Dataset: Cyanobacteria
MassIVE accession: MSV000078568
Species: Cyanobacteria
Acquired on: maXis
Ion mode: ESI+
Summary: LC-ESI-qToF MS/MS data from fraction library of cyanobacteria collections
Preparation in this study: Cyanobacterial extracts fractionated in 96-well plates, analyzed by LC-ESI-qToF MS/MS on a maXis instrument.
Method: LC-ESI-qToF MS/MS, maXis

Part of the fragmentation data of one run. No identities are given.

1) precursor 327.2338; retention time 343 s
strong (>30%): 327.229
medium (5-30%): 105.072 201.163 203.183 267.267 269.228 285.280 287.234 309.180 325.177 325.258
weak (<5%): 133.103 159.118 308.128

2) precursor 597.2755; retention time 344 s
strong (>30%): 537.248 597.268
medium (5-30%): 146.066 161.129 189.128 244.096 256.146 258.146 319.221 402.847 539.250 595.336 595.370 595.438

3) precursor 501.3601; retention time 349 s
strong (>30%): 501.356
medium (5-30%): 455.311
weak (<5%): 157.103 174.097 209.051 226.955 234.189 287.157 297.100 307.133 421.353 460.809 485.311 498.299

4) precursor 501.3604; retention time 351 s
strong (>30%): 501.354
medium (5-30%): 114.097 231.094 257.191 358.217 401.314 470.250 483.375 499.320
weak (<5%): 133.089 248.208 311.209 371.404 462.275

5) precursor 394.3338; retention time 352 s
strong (>30%): 394.329
medium (5-30%): 135.005 149.028 165.070 201.172 209.154 286.237 295.190 317.659 330.891 335.168 347.201 354.169 359.264

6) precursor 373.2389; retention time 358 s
strong (>30%): 335.294 373.233
medium (5-30%): 115.079 121.102 183.105 289.938 300.271 317.277 327.227 331.235 336.297 354.305 371.161 371.279

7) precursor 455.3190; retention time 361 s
strong (>30%): 455.313
medium (5-30%): 193.010 232.129 232.930 233.170 265.052 289.094 314.853 348.244 419.232 423.324 429.756 453.230 453.305

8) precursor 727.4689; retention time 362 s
strong (>30%): 158.965 177.095 189.003 218.917 226.955 293.275 295.176 317.173 333.215 354.933 359.223 455.099 655.041 722.511

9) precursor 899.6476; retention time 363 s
strong (>30%): 455.315 456.316 467.313 468.316
medium (5-30%): 365.215 406.903 449.881 463.248 466.955 469.318 470.963 473.327 537.150 657.876

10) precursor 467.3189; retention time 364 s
strong (>30%): 467.314
medium (5-30%): 149.132 328.680 465.257
weak (<5%): 132.008 135.117 194.089 235.147 248.183 321.883 326.192 370.799 449.300 450.425

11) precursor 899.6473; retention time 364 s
strong (>30%): 455.312 467.315 468.320
medium (5-30%): 228.106 322.122 360.888 450.548 451.278 452.284 456.323 457.316 471.221 636.916 850.860

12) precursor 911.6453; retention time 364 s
strong (>30%): 467.312 468.316
medium (5-30%): 133.986 135.089 248.218 332.950 429.146 469.232 469.327 476.002 535.951 543.106 630.225 777.035

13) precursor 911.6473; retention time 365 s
strong (>30%): 467.313 468.317
medium (5-30%): 464.734 469.327 470.333 480.034 530.464 607.353 635.405 685.374 838.581 843.244
weak (<5%): 620.293 758.449

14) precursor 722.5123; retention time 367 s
strong (>30%): 247.212 722.504
medium (5-30%): 139.037 209.114 260.941 305.204 374.289 413.273 430.921 467.315 607.265 675.771 717.977 720.391

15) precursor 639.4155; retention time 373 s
strong (>30%): 639.408
weak (<5%): 146.984 211.182 257.143 338.883 357.938 361.232 456.318 467.307 506.131 553.299 636.473 637.401 637.450

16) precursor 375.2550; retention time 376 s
strong (>30%): 375.252
medium (5-30%): 301.141
weak (<5%): 167.959 187.115 203.140 247.025 266.252 283.259 290.946 304.062 313.168 337.131 350.717 368.339

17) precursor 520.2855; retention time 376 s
strong (>30%): 520.279
medium (5-30%): 120.090 233.103 235.131 246.162 252.259 282.914 332.181 353.259 405.214 423.228 481.316 484.281 484.338

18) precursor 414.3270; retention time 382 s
strong (>30%): 271.155 397.294
medium (5-30%): 105.067 121.064 165.101 177.174 214.920 215.142 232.132 263.138 272.157 281.100 398.296 399.302

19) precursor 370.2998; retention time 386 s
strong (>30%): 227.130
medium (5-30%): 121.064 125.138 132.099 133.086 139.077 147.083 157.053 165.093 185.033 198.113 209.119 236.910 295.235

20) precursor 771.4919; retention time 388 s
strong (>30%): 375.250 771.485
medium (5-30%): 226.959 246.115 329.174 331.985 341.165 376.253 377.250 419.998 430.917 468.336 499.921 570.723

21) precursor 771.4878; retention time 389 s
strong (>30%): 375.249
medium (5-30%): 145.108 158.968 220.938 246.159 289.982 313.221 376.250 379.070 494.971 553.148 724.208 726.375 771.480

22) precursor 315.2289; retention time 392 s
strong (>30%): 315.225
medium (5-30%): 141.959 147.122 151.111 155.072 156.996 209.137 233.192 239.238 254.251 295.285 297.221 305.681 313.211

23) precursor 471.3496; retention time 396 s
strong (>30%): 471.344
medium (5-30%): 177.105 223.100 258.245 265.960 364.214 417.279 423.746 436.231 451.147 454.341 469.298 469.333 469.383

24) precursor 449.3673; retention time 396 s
strong (>30%): 251.237 252.241 413.340 431.348 449.364
medium (5-30%): 165.162 173.091 207.205 236.249 387.324 388.323 395.328 414.344 432.349

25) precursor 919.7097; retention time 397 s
strong (>30%): 471.341 472.350
medium (5-30%): 164.922 226.950 316.263 455.319 460.194 462.112 463.307 469.330 473.349 499.190 677.978 768.891

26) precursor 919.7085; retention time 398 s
strong (>30%): 471.343 472.349
medium (5-30%): 211.093 216.935 353.907 415.314 427.198 429.265 469.324 606.780 618.863 841.310 906.233 919.696

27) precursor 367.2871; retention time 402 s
strong (>30%): 137.131 179.177 203.180 204.883 227.123 286.313 288.324 303.188 308.215 327.198 351.267 364.780 365.134 365.193

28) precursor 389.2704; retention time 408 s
strong (>30%): 389.265
medium (5-30%): 149.029 167.043 188.984 199.097 262.924 277.160 311.258 353.191 356.407 364.180 371.223 387.224 387.331

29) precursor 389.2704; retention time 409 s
strong (>30%): 389.266
medium (5-30%): 149.021 320.983 371.223
weak (<5%): 105.073 165.167 181.193 216.925 230.890 319.032 327.075 342.415 386.290 387.263

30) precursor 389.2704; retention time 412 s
strong (>30%): 389.267
medium (5-30%): 136.922 149.026 186.136 309.198 387.275
weak (<5%): 171.081 186.104 228.094 302.174 311.204 367.755 373.289 387.246

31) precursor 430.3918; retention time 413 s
strong (>30%): 143.045 271.155 306.182 311.293 312.297 411.309 430.393
medium (5-30%): 141.173 204.024 228.960 242.136 243.137 330.279 427.325

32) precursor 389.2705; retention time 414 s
strong (>30%): 389.267
medium (5-30%): 309.204 310.207
weak (<5%): 97.097 181.987 195.005 269.215 269.244 311.217 346.249 351.209 378.215 386.260 387.175

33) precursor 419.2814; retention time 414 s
strong (>30%): 419.276
medium (5-30%): 149.027 277.197 293.130 319.175
weak (<5%): 142.059 229.093 260.308 292.176 309.201 326.159 343.223 377.925 382.312

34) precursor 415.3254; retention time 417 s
strong (>30%): 267.174 351.306 379.305 395.297 397.311 398.313 412.304 413.269 413.302
medium (5-30%): 151.116 302.261 349.288 380.296 396.300

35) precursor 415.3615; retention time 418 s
strong (>30%): 415.358
medium (5-30%): 199.081 215.145 267.178 335.172 379.300 395.294 397.314 397.348 413.266
weak (<5%): 155.084 163.113 246.166 368.307

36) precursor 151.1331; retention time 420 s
strong (>30%): 135.105 151.132
medium (5-30%): 91.055 104.048 107.075 118.066 120.082 121.091 122.098 134.066 134.098 134.901 136.104

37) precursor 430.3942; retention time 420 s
strong (>30%): 90.979 97.993 184.122 241.171 251.138 271.153 287.201 293.137 311.295 312.291 341.316 391.105 391.142 411.305

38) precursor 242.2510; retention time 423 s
strong (>30%): 242.249
medium (5-30%): 87.011 156.984 158.949 163.159 164.973 171.120 180.124 199.145 223.133 225.123 240.183

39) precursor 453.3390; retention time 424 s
strong (>30%): 453.335
medium (5-30%): 139.115 161.099 174.026 175.963 259.167 294.134 323.237 329.228 354.903 404.710 451.218 451.265 451.447

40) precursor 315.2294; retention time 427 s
strong (>30%): 315.226
medium (5-30%): 139.148 147.124 190.088 199.055 213.008 245.152 247.945 266.915 273.124 284.157 286.685 313.177 313.213

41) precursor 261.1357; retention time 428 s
strong (>30%): 261.132
medium (5-30%): 117.016 134.105 148.122 183.065 187.082 195.030 199.131 218.946 230.012 259.054 259.096 259.133 259.281

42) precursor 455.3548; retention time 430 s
strong (>30%): 133.088 179.179 184.087 210.194 237.231 373.219 374.173 395.337 402.231 414.895 420.830 437.315 439.331 453.302

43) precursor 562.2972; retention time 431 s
strong (>30%): 562.290
medium (5-30%): 288.923 356.224 357.147 405.222 424.895 478.774 502.272 559.353
weak (<5%): 311.258 362.952 447.915 479.328 559.480

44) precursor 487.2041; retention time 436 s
strong (>30%): 487.199
medium (5-30%): 156.074 182.086 213.109 221.071 329.855 331.929 365.146 372.915 401.174 411.243 443.860 449.308 485.291

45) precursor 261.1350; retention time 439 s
strong (>30%): 261.132
medium (5-30%): 97.995 131.003 148.037 183.119 225.146 259.080 259.111 259.280
weak (<5%): 121.102 140.977 162.012 200.075 216.153

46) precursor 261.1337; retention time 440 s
strong (>30%): 261.133
medium (5-30%): 105.956 119.848 124.087 135.114 147.044 147.080 149.124 179.147 246.190 258.142 259.078 259.114 259.282

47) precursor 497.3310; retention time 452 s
strong (>30%): 437.304 494.564 495.569 497.327
medium (5-30%): 226.946 231.139 245.074 439.311 453.323 457.210 458.841 479.241 495.245 495.298

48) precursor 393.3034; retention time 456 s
strong (>30%): 125.136 149.023 167.029 239.145 251.179 267.226 285.227 304.197 344.226 365.320 375.308 379.299 391.308 391.721

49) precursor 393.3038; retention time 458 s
strong (>30%): 95.087 149.023 150.134 163.107 180.099 200.945 249.162 267.180 268.183 285.171 363.216 369.217 375.302 391.281

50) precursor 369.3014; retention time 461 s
strong (>30%): 369.299
medium (5-30%): 163.082 163.149 191.178 207.133 226.953 267.930 307.684 323.222 337.693 339.300 340.283 350.272 367.277

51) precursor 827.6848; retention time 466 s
strong (>30%): 369.297
medium (5-30%): 158.961 184.087 213.094 243.941 311.929 370.300 370.342 371.314 391.993 724.248 780.464 811.350 823.797

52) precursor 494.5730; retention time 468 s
strong (>30%): 494.566
medium (5-30%): 133.099 158.966 226.950 270.311 288.924 327.229 342.131 437.247 438.938 451.316 455.317 491.291 492.292

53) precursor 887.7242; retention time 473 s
strong (>30%): 455.347 456.351
medium (5-30%): 158.968 322.931 394.031 417.220 439.331 440.327 451.316 452.322 479.304 497.371 681.853 704.854

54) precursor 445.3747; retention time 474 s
strong (>30%): 427.357 428.363
medium (5-30%): 119.086 137.096 145.101 153.124 163.149 247.243 264.245 265.250 266.257 269.185 289.213 445.370

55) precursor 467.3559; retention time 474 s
strong (>30%): 467.350
medium (5-30%): 103.051 184.070 200.934 218.157 274.146 276.854 280.898 305.850 336.246 355.981 430.872 449.376 464.316

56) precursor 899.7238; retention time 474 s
strong (>30%): 455.348 467.346
medium (5-30%): 109.104 226.952 451.325 456.352 457.268 457.345 468.352 469.358 604.113 686.809 702.906 899.713

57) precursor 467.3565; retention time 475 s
strong (>30%): 467.350
weak (<5%): 171.002 187.147 263.206 266.147 316.956 317.211 398.304 406.182 409.328 422.316 430.339 464.746 465.314

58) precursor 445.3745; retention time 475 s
strong (>30%): 427.356 428.362
medium (5-30%): 91.054 107.087 145.100 163.149 247.243 265.252 271.207 287.201 409.353 410.345 429.361 443.346

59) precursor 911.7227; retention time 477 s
strong (>30%): 467.350 468.354
medium (5-30%): 226.959 469.354 483.350
weak (<5%): 158.963 326.966 362.942 414.910 465.331 494.588 508.047 635.873 765.900

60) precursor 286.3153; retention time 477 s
strong (>30%): 286.312
medium (5-30%): 117.072 137.096 142.077 209.876 228.989 229.055 253.786 267.216 269.200 270.190 284.239 284.289 284.337

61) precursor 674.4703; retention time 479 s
strong (>30%): 154.099 161.133 226.955 292.899 388.246 418.888 431.260 461.914 473.242 513.357 519.280 563.815 631.426 671.517

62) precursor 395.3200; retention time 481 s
strong (>30%): 395.315
medium (5-30%): 95.081 141.958 252.232 271.202 326.258 330.885 357.147 357.327 362.934 375.301 378.305 379.184 393.210

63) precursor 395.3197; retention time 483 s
strong (>30%): 267.180 377.303 393.211
medium (5-30%): 97.100 185.108 196.034 205.190 224.978 227.189 229.040 231.174 271.156 297.130 375.312

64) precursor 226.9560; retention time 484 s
strong (>30%): 90.980 106.076 111.117 113.988 128.948 135.118 135.947 163.949 186.963 198.098 203.137 207.058 213.073 225.136

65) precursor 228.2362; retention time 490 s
strong (>30%): 186.956 228.233
medium (5-30%): 106.939 128.950 140.143 141.961 142.965 145.931 158.962 159.091 163.938 194.141 204.970 222.999

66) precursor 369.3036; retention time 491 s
strong (>30%): 369.298
medium (5-30%): 99.104 193.023 199.063 229.206 266.283 267.271 298.865 321.253 327.229 360.203 366.240 367.211 367.700

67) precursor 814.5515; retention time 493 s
strong (>30%): 814.539
medium (5-30%): 101.059 200.948 205.122 268.100 270.981 334.974 343.223 459.804 481.197 495.904 541.311 770.114 811.459

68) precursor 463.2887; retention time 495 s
strong (>30%): 110.060 180.096 207.144 218.198 285.879 295.141 333.210 344.169 350.883 353.205 357.271 393.210 402.357 461.315

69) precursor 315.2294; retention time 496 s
strong (>30%): 315.225
medium (5-30%): 176.904 208.895 209.876 232.935 241.176 246.870 249.086 273.139 275.743 277.027 290.971 313.209 313.280

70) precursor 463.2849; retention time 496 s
strong (>30%): 218.196 242.282 293.104 298.119 305.920 310.370 352.047 393.921 416.814 421.094 441.289 460.248 461.327 461.384

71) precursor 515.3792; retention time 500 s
strong (>30%): 158.106 177.112 239.057 265.180 295.256 308.713 312.043 350.700 454.330 455.003 485.297 487.256 493.265 512.827

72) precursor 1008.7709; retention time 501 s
strong (>30%): 515.369 516.378
medium (5-30%): 517.373
weak (<5%): 301.170 390.111 459.168 483.657 494.570 513.331 515.591 533.373 943.623 992.634 1008.760

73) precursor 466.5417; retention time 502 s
strong (>30%): 130.048 242.293 266.185 282.186 331.218 389.325 398.149 430.376 463.292 463.780 464.326 464.358 464.737 464.782

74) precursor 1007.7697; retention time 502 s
strong (>30%): 515.368 516.372
medium (5-30%): 513.316 517.376 519.270
weak (<5%): 151.152 217.188 313.275 332.951 356.935 430.929 495.402 553.285 941.621

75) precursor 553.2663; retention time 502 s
strong (>30%): 515.368 516.372
medium (5-30%): 149.040 264.128 437.230 482.840 484.379 489.297 515.421 516.422 521.885 530.878 531.603 551.355

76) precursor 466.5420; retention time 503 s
strong (>30%): 199.101 218.195 235.114 242.281 267.163 297.074 335.271 351.169 378.734 396.320 447.344 448.283 463.273 463.789

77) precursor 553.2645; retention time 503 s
strong (>30%): 515.369 551.348
medium (5-30%): 156.888 281.117 352.251 411.362 430.792 444.197 464.306 482.873 483.338 495.397 508.328 516.375

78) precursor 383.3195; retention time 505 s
strong (>30%): 95.081 129.054 149.043 185.132 210.127 220.213 228.050 284.249 315.185 332.218 363.764 369.996 381.221 381.283

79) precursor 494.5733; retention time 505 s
strong (>30%): 226.951 379.331 397.345 398.354 415.355
medium (5-30%): 123.080 135.009 137.096 159.119 331.300 360.176 451.314 454.322 463.274

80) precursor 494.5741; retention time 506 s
strong (>30%): 144.930 161.131 184.895 220.934 226.956 266.205 288.926 315.296 368.260 380.344 397.342 463.788 471.741 493.018

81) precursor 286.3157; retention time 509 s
strong (>30%): 286.312
medium (5-30%): 105.071 145.934 146.116 219.173 220.941 226.950 238.133 243.217 263.079 268.296 273.217 284.294 284.335

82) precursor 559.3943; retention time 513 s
strong (>30%): 559.388
medium (5-30%): 155.086 185.989 220.932 277.291 288.919 335.210 359.214 413.267 422.999 461.272 486.817 539.547 557.323

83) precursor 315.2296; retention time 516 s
strong (>30%): 109.868 159.114 171.033 177.166 193.092 203.909 227.255 274.710 275.865 275.895 277.699 306.254 313.214

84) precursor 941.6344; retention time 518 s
strong (>30%): 158.968 212.232 226.954 242.926 247.208 362.928 430.934 465.204 659.358 685.375 805.982 839.258 864.754 883.579

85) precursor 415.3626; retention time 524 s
strong (>30%): 379.337 380.345 397.347
medium (5-30%): 147.117 157.105 159.117 175.110 271.203 369.346 370.355 398.349 413.222 413.277 413.331

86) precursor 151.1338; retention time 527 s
strong (>30%): 134.099 135.105
medium (5-30%): 47.946 105.066 106.064 107.079 118.066 120.084 122.084 132.002 136.106 137.107 149.026 151.132

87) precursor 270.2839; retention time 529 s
strong (>30%): 117.943 169.040 169.159 181.113 185.013 194.946 198.129 204.063 221.077 235.142 246.158 248.119 252.141 268.115

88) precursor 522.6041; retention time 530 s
strong (>30%): 522.597
medium (5-30%): 135.086 138.130 141.090 214.074 219.034 254.202 264.274 270.322 423.363 424.375 477.247 481.372 486.792

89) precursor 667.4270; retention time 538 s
strong (>30%): 183.109 184.124 225.126 226.959 231.138 242.916 312.308 351.160 411.177 531.297 593.320 607.412 664.393 664.929

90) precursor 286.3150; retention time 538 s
strong (>30%): 284.295 286.311
medium (5-30%): 102.092 115.038 144.103 159.134 217.112 220.938 227.240 230.080 244.273 265.897 284.166 284.345

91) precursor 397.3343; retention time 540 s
strong (>30%): 121.106 173.126 212.012 228.180 231.083 235.023 259.117 265.248 265.962 332.781 341.108 355.261 394.739 395.202
